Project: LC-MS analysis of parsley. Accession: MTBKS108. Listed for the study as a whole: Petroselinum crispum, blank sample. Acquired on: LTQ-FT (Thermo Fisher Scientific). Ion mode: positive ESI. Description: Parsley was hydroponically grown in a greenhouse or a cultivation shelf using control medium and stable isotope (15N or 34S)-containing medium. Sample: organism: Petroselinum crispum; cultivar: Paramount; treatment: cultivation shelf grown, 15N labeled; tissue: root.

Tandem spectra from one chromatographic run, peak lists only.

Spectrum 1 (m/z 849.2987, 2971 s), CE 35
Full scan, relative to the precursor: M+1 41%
341.2261 24
519.3184 31
534.6439 30
539.4855 21
719.5134 54
759.4097 22
783.4556 34
801.3056 35
830.2068 47
831.2590 100

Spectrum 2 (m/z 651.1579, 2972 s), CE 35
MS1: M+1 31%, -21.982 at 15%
271.1022 100
433.2088 5
519.1547 64
565.1352 6

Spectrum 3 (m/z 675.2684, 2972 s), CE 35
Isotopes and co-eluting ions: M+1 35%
271.1438 51
295.2779 16
313.2206 22
519.4538 15
600.1107 41
620.3182 29
631.4683 30
639.4788 18
656.4101 68
657.3440 100

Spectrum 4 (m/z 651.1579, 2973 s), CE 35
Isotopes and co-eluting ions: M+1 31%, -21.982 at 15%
271.0996 100
272.1180 11
433.1428 4
475.1642 4
519.1616 66
520.1296 13
565.0882 7

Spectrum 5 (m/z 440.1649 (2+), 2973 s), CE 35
311.1269 22
361.2053 31
366.1737 100
374.5794 43
375.3446 52
402.0473 59
431.0953 90
501.2363 22
569.3359 38
585.1922 20

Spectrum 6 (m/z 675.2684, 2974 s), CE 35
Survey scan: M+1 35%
313.1204 59
368.2786 61
441.3463 69
455.1115 66
513.7964 51
591.3219 69
601.5648 93
657.0463 96
657.7643 52
658.3771 100

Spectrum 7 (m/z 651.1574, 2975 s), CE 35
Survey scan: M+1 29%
271.1189 100
272.1427 7
433.1605 5
475.1934 4
519.1653 69
520.1384 7
565.1122 7

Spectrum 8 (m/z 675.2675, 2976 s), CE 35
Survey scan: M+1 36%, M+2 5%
295.1970 46
312.9822 46
320.3628 49
473.0905 40
493.2720 64
536.5904 31
594.8777 55
643.3907 31
658.5212 77
659.4640 100

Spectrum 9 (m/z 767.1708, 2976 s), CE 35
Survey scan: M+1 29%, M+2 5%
258.1177 4
301.0833 100
463.1517 6
505.1175 5
519.2460 6
549.2309 63
681.2802 28
723.3179 3
749.3285 6

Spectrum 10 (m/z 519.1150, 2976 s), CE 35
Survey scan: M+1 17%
271.0385 100
433.0909 25
475.1716 4

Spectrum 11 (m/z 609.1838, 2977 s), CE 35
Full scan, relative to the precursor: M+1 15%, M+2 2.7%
315.1279 100
477.1606 35

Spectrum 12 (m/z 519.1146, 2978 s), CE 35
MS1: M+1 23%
271.0692 100
433.1049 26
475.2172 4
501.1889 3

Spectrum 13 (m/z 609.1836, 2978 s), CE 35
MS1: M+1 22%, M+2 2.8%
315.1016 100
477.1094 32

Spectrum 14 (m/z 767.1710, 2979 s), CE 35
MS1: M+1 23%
258.0647 6
286.1728 3
301.1178 100
463.0577 6
505.1863 4
519.2128 6
549.2575 71
681.2560 23
723.2990 5
749.1328 7

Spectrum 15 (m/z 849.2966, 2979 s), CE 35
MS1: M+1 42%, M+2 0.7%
249.0275 55
432.2872 53
524.9279 51
776.3929 36
800.2923 58
802.0606 51
805.3348 29
807.6138 43
831.3776 38
832.3976 100

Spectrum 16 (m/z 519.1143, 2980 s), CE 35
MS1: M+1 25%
271.1163 100
433.1218 25
475.1157 4
501.1183 3

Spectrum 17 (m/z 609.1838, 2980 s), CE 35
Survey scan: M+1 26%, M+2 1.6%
315.1592 100
477.2197 31

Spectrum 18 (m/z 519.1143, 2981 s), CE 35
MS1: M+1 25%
271.1633 100
272.1260 20
433.1497 24
434.2039 7
475.1709 5

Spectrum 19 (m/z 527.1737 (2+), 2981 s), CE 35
311.1686 35
388.2480 8
410.2704 6
453.1315 100
462.1335 87
489.3127 20
518.1200 46
595.3400 6
725.2811 11
743.2639 42

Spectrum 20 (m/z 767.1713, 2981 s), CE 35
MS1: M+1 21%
258.1451 4
286.1707 4
301.1772 100
463.1796 6
505.1982 5
519.2840 7
549.1547 60
681.2414 22
723.2568 4
749.3284 5

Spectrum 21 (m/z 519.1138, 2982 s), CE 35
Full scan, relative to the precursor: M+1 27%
271.1351 100
272.1486 13
433.1241 25
434.1969 5
475.1476 4

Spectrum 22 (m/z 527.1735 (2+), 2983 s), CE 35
311.1974 37
388.2010 10
410.1586 7
444.2646 8
453.1283 100
462.1308 86
489.1599 20
518.1199 39
725.3564 12
743.2213 43

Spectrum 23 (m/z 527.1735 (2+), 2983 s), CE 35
311.1345 31
388.3847 8
453.3449 100
462.3011 93
489.1412 15
489.7578 7
518.2891 35
725.2055 9
743.2556 35
744.2896 9

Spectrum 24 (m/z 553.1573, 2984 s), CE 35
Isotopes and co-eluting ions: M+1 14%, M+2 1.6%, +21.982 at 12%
305.1987 100
405.2296 23
479.5555 16
487.8208 52
491.2376 15
517.1406 94
519.6524 15
534.4213 18
535.2596 73
543.3008 51

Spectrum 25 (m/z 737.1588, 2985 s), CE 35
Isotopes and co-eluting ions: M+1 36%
271.1120 97
519.1762 28
561.2305 4
605.1396 100
651.1404 8

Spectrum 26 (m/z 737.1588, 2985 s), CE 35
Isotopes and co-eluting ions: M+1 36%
271.1125 85
519.2053 24
561.2036 5
605.1473 100
606.1862 4
651.1600 7

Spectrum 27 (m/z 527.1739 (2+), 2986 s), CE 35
311.2057 25
388.1213 10
410.1062 7
453.1347 100
462.1422 72
489.1238 16
518.0579 31
613.2520 6
725.3271 7
743.2341 29

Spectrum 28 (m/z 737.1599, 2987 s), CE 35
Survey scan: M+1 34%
271.1224 84
519.1353 21
561.1824 5
605.1600 100
651.2327 7

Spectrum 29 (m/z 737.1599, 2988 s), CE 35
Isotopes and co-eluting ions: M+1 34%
271.1154 71
272.1768 4
519.1303 18
561.2123 5
605.1387 100
606.2209 9
651.1364 7

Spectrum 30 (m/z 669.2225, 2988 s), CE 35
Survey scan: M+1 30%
307.1993 19
339.2849 28
357.1464 100
603.2931 10
607.4150 20
614.9300 8
625.4786 9
647.4202 8
651.3407 50
660.3718 15

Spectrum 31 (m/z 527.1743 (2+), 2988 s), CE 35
311.1240 16
388.2819 10
410.1488 6
415.2748 6
453.3158 100
462.2793 81
489.3322 18
518.3128 20
743.1779 15
744.2610 6

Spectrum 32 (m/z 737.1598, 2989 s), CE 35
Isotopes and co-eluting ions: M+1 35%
271.1267 75
519.1631 17
561.1937 5
605.1771 100
651.1547 6

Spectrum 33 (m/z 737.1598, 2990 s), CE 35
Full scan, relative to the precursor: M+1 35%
271.1068 67
272.1491 4
519.1796 18
561.1822 5
605.1594 100
606.1617 9
651.1132 5

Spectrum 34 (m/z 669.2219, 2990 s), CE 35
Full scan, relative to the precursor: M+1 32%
313.2174 12
321.1177 13
339.2968 28
357.0280 100
358.2853 8
447.3074 9
633.1069 22
650.1578 17
651.3017 34
659.7089 11

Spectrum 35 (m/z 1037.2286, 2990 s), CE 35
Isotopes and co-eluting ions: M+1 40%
654.3382 41
729.4088 48
889.0515 100
906.3695 68
916.1851 30
920.5698 48
925.4570 57
943.1884 54
1018.8474 66
1019.5481 27

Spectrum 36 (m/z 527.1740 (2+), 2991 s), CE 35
311.1649 13
388.2102 7
410.1479 6
453.3603 100
462.3453 77
489.1830 12
489.8666 7
518.3283 20
743.2974 17
744.3439 5

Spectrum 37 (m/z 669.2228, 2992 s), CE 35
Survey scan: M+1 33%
306.9395 7
339.3017 19
357.0901 100
439.7277 9
489.3284 8
607.2305 11
608.3154 7
624.5150 9
650.3231 18
651.3442 27

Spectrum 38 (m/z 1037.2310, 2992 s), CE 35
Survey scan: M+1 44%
553.1919 30
677.4941 30
708.3237 37
728.5127 36
773.1462 33
847.8580 81
906.4023 60
907.3816 61
939.3950 33
1019.2158 100

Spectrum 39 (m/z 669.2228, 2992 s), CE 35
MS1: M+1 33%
340.0909 24
358.1075 37
594.1193 27
595.6689 20
626.4160 30
632.0195 24
651.3425 100
652.1425 47
652.7438 36
653.3954 33

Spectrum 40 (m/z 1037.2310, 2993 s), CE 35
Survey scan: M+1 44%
389.2770 78
537.7260 78
657.2316 83
676.2332 69
852.2863 74
863.4155 70
876.1174 56
961.5603 100
976.6490 69
1015.9263 91

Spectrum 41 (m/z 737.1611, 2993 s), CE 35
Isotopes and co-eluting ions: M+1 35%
271.0891 43
272.1058 34
273.1578 5
519.1737 5
520.1441 14
562.1872 5
605.1478 24
606.1835 100
607.1623 29
652.1511 6

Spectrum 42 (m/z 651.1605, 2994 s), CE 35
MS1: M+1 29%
271.1108 100
433.1518 5
475.1174 4
519.1548 65
565.1911 6

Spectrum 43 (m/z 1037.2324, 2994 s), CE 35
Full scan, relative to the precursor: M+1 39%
312.1332 47
588.3987 44
679.5829 54
725.3644 89
789.2334 47
839.4766 44
974.6158 44
993.1963 63
1009.6978 60
1018.2781 100

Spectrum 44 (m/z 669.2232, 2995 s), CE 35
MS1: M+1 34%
385.0731 20
506.2731 13
511.0042 13
607.4642 32
608.4581 21
611.3773 16
614.1890 18
652.0405 100
653.3543 13
661.2325 30

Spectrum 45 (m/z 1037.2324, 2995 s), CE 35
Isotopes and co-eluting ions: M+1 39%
517.5046 31
729.3716 22
813.3451 24
943.2921 18
973.0190 39
994.3413 26
1019.5095 100
1023.5480 20

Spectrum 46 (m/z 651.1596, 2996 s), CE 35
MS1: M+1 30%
271.0842 100
433.1245 6
475.2569 4
519.1264 65
565.2554 5

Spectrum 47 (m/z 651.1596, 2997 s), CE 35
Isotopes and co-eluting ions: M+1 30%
271.0977 100
272.1186 13
433.0588 4
475.1362 4
519.1501 71
520.1223 15
565.1032 6

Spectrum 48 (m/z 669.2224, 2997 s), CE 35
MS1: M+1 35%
227.0772 20
358.1272 57
489.3521 23
595.2765 26
607.3118 37
608.3215 49
626.2684 29
633.7585 19
651.4718 100
652.4762 28

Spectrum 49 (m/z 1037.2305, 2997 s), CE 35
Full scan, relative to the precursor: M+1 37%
529.1929 68
560.2925 42
645.0504 54
740.9777 51
745.5170 59
834.6869 37
906.5715 63
907.4432 68
951.2185 100
1019.2200 42

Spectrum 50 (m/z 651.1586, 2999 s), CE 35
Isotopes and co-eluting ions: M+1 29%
271.1173 100
272.1266 12
433.1146 5
475.1489 4
519.1557 68
520.1404 13
565.0988 7

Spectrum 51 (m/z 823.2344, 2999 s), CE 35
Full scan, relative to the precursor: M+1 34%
271.0561 83
433.1472 8
519.2182 100
520.1972 4
575.3286 6

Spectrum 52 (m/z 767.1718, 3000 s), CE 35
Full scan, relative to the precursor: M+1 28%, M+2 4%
258.1172 10
301.1266 100
302.2066 12
463.2199 5
519.2088 6
549.1313 67
550.1318 13
681.1325 19
682.2241 5
749.1838 5

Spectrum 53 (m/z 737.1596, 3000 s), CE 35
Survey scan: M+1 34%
271.0386 49
272.0762 42
273.1378 5
519.2195 7
520.1793 13
562.1266 5
605.3390 30
606.2018 100
607.2349 24
652.1614 8

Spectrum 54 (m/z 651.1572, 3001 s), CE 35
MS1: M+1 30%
271.1335 100
272.1063 13
433.1376 4
475.1047 4
519.1719 66
520.1314 14
565.1312 7

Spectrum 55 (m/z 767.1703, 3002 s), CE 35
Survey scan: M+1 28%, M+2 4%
258.1613 5
301.1458 100
463.1774 5
505.2354 3
519.3419 5
549.2111 63
635.2193 6
681.2076 22
723.3244 3
749.2787 5

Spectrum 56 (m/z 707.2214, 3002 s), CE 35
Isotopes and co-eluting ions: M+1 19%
271.0890 100
433.0741 50
545.3098 10

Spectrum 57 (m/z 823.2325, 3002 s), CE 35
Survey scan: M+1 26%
271.1262 98
433.1154 15
501.1497 3
519.1727 100
575.3810 8

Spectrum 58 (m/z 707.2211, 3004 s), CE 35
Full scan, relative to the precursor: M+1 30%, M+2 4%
271.0859 100
433.0851 49
545.2553 9

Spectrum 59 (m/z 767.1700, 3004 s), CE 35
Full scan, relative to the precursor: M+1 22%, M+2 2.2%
258.1206 6
301.1749 100
463.1174 3
519.2818 6
549.1564 57
635.1866 9
681.1926 17
723.2499 4
749.2315 3

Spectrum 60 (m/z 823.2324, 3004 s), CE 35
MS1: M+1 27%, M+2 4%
271.0262 88
433.1698 9
475.2300 3
519.1514 100
520.2111 4
575.2046 7
804.7214 5
